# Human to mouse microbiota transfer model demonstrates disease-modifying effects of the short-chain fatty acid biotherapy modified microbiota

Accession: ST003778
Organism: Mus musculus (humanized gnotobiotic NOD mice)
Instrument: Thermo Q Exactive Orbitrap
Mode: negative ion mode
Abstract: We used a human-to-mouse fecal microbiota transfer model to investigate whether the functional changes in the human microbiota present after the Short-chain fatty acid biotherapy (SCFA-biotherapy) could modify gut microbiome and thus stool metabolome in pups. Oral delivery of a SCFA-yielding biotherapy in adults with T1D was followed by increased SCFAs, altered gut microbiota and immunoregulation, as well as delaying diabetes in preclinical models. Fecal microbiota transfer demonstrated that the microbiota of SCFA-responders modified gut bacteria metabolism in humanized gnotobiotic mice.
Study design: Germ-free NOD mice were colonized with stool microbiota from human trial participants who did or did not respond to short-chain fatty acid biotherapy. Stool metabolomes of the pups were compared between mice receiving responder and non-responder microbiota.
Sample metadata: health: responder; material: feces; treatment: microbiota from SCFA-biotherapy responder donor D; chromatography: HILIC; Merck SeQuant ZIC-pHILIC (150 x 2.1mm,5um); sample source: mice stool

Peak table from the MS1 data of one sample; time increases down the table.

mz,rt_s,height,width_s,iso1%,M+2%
241.0354,463,2.4e6,9,-,-
205.0714,463,2.4e6,24,-,-
505.1413,463,2.3e6,6,-,-
349.0231,463,2.3e6,8,-,-
286.0932,463,2.0e6,8,-,-
235.0280,463,1.9e6,12,-,-
182.0459,463,1.9e6,6,-,-
301.2012,463,1.8e6,5,-,-
320.1345,463,1.5e6,14,-,-
241.1084,463,1.4e6,5,-,-
175.0610,463,1.2e6,7,-,-
357.0806,463,1.2e6,5,-,-
275.0775,463,1.1e6,22,-,-
289.1657,463,2.7e6,17,-,-
212.0562,463,2.7e6,21,-,-
147.0656,463,2.6e6,33,-,-
261.0877,463,2.4e6,10,-,-
246.0773,463,2.2e6,7,-,-
299.0729,463,1.8e6,4,-,-
219.1235,463,1.5e6,15,-,-
187.0252,463,1.4e6,5,-,-
249.0547,463,1.2e6,5,-,-
249.0073,463,1.2e6,5,-,-
171.0298,464,2.5e6,10,-,-
277.0715,464,2.2e6,13,-,-
150.0558,464,1.9e6,6,-,-
96.0454,464,1.3e6,5,-,-
380.0985,464,1.1e6,15,-,-
364.1625,464,1.1e6,6,-,-
233.0667,465,2.7e6,14,-,-
247.0821,465,1.4e6,16,-,-
417.0818,465,1.2e6,14,-,-
377.2176,465,9.5e5,23,-,-
261.0615,465,8.9e5,11,-,-
549.2370,466,2.8e6,9,32,-
289.0636,466,2.5e6,19,-,-
249.0879,466,1.7e6,14,-,-
509.2175,466,1.6e6,7,-,-
232.1382,466,1.1e6,4,-,-
451.3287,466,8.5e5,4,-,-
354.0647,467,8.4e5,8,-,-
309.1458,467,7.1e5,13,-,-
580.1387,467,6.3e5,5,-,-
527.1552,467,6.3e5,8,-,-
232.1190,468,6.1e5,6,-,-
198.0490,468,5.7e5,8,-,-
157.9917,468,5.4e5,6,-,-
443.1670,469,1.1e6,12,-,-
293.1757,469,1.1e6,98,-,-
387.1288,469,5.9e5,12,-,-
134.0367,469,5.5e5,5,-,-
459.1289,469,5.5e5,11,-,-
283.5656,469,4.6e5,11,-,-
278.1046,469,4.4e5,8,-,-
156.0665,470,2.7e6,19,-,-
579.1344,470,1.5e6,23,-,-
181.0688,470,1.4e6,15,-,-
226.0178,470,6.3e5,17,-,-
271.1546,470,4.8e5,9,-,-
493.0975,470,4.8e5,6,-,-
219.0890,470,4.0e5,11,-,-
491.1249,471,2.2e6,11,26,-
245.0589,471,1.2e6,12,-,-
265.1073,471,1.2e6,11,-,-
196.0283,471,9.5e5,30,-,-
228.0335,471,8.4e5,18,-,-
189.0556,471,8.0e5,18,-,-
305.0719,471,7.1e5,20,-,-
373.1304,471,5.4e5,9,-,-
175.0974,471,5.1e5,5,-,-
211.0722,472,2.0e6,24,-,-
137.0355,472,9.9e5,8,-,-
203.0350,472,6.7e5,12,-,-
274.0762,472,5.9e5,39,-,-
129.0556,473,2.0e6,14,-,-
241.2172,473,1.3e6,95,-,-
219.0794,473,9.4e5,38,-,-
204.0592,473,7.6e5,14,-,-
120.0535,473,7.2e5,11,-,-
184.0437,473,6.2e5,16,-,-
465.2350,473,6.0e5,14,-,-
426.1605,473,5.4e5,14,-,-
273.1342,473,5.3e5,8,-,-
297.0612,473,4.4e5,7,-,-
394.1130,473,4.0e5,15,-,-
197.0125,473,3.9e5,5,-,-
218.0126,473,1.5e6,13,-,-
187.0376,473,1.1e6,13,-,-
191.0825,473,7.7e5,14,-,-
234.0882,473,5.1e5,18,-,-
106.0416,473,5.0e5,11,-,-
135.0310,473,4.5e5,9,-,-
251.0768,473,4.3e5,21,-,-
314.1732,473,4.2e5,14,-,-
369.1182,473,4.0e5,5,-,-
373.1124,473,3.8e5,33,-,-
251.1027,474,2.7e6,25,-,-
349.1514,474,1.2e6,18,-,-
151.0070,474,8.8e5,11,-,-
282.2519,474,7.2e5,69,-,-
178.5955,474,6.4e5,22,-,-
435.1284,474,5.0e5,6,-,-
253.2173,474,4.4e5,9,-,-
392.1815,474,3.9e5,7,-,-
365.0832,474,3.2e5,6,-,-
153.0305,475,9.4e5,13,-,-
139.0036,475,9.2e5,39,-,-
261.0980,475,7.5e5,23,-,-
188.1292,475,4.1e5,8,-,-
332.0619,475,4.1e5,10,-,-
192.0663,475,3.9e5,15,-,-
96.9695,475,3.8e5,11,-,-
305.1046,475,3.6e5,10,-,-
318.1092,476,2.4e6,15,-,-
554.1399,476,1.7e6,15,27,-
165.0671,476,1.4e6,9,-,-
165.0277,476,9.8e5,9,-,-
291.0486,476,7.6e5,13,-,-
196.0718,476,5.3e5,14,-,-
164.0715,476,4.7e5,15,-,-
272.1256,476,3.9e5,26,-,-
325.1406,476,3.7e5,12,-,-
165.0791,477,1.5e6,10,-,-
163.0399,477,1.2e6,15,-,-
453.1008,477,6.2e5,12,-,-
315.1081,477,6.0e5,14,-,-
328.1034,477,5.9e5,25,-,-
254.1144,477,5.3e5,26,-,-
352.1510,477,5.2e5,11,-,-
266.1030,477,4.3e5,16,-,-
286.1292,477,4.1e5,7,-,-
137.0605,477,3.2e5,6,-,-
253.1077,478,1.4e6,13,-,-
165.0367,478,1.2e6,9,-,-
201.0225,478,9.8e5,9,-,-
271.0707,478,8.4e5,17,-,-
174.0487,478,7.1e5,19,-,-
269.1144,478,6.0e5,18,-,-
233.1391,478,4.4e5,5,-,-
181.0175,479,2.4e6,14,-,-
240.0601,479,1.5e6,15,-,-
262.0859,479,1.3e6,14,-,-
128.0716,479,7.9e5,14,-,-
109.0405,479,6.7e5,14,-,-
401.0859,479,4.8e5,11,-,-
305.0430,479,4.6e5,11,-,-
108.0453,479,4.5e5,22,-,-
185.0569,479,4.4e5,8,-,-
212.0927,479,3.9e5,45,-,-
358.1983,480,1.2e6,18,-,-
267.1461,480,8.8e5,29,-,-
520.2108,480,5.8e5,20,-,-
247.0722,480,5.4e5,21,-,-
169.0980,480,5.0e5,19,-,-
359.1458,480,3.7e5,18,-,-
169.0175,481,6.1e5,13,-,-
282.0288,481,5.4e5,6,-,-
238.0355,481,5.0e5,12,-,-
384.1285,481,3.4e5,5,-,-
263.0775,481,3.1e5,14,-,-
316.0820,482,1.3e6,11,-,-
804.4456,482,4.6e5,8,-,-
202.5955,482,4.6e5,11,-,-
273.0382,482,4.1e5,9,-,-
221.0127,482,4.1e5,14,-,-
342.1675,482,3.6e5,14,-,-
381.1400,482,3.3e5,10,-,-
221.0846,482,3.1e5,7,-,-
381.1916,482,9.1e5,30,-,-
237.1241,482,8.7e5,29,-,-
193.0980,482,7.8e5,8,-,-
283.2643,482,6.7e5,90,-,-
207.0865,482,6.6e5,15,-,-
297.0612,482,5.8e5,18,-,-
164.0353,482,5.4e5,19,-,-
259.1303,482,4.0e5,25,-,-
247.0280,482,3.8e5,17,-,-
229.0822,482,3.6e5,37,-,-
288.1557,483,2.0e6,44,-,-
172.0402,483,6.1e5,11,-,-
223.0721,483,5.5e5,22,-,-
329.1349,483,4.8e5,55,-,-
143.0767,483,3.5e5,8,-,-
254.0492,483,3.5e5,8,-,-
403.0902,484,9.7e5,5,-,-
152.9862,484,9.0e5,12,-,-
174.0972,484,6.6e5,23,-,-
403.1722,484,6.4e5,20,-,-
277.2172,484,6.3e5,70,-,-
403.1235,484,5.6e5,23,-,-
209.0028,484,4.0e5,12,-,-
393.1870,484,3.8e5,38,-,-
318.1502,484,3.3e5,5,-,-
190.0221,485,2.8e6,7,-,-
188.0927,485,2.6e6,34,-,-
295.1299,485,1.6e6,61,-,-
211.0082,485,6.4e5,37,-,-
116.0504,485,5.5e5,18,-,-
406.1980,485,4.6e5,34,-,-
295.0817,485,4.1e5,6,-,-
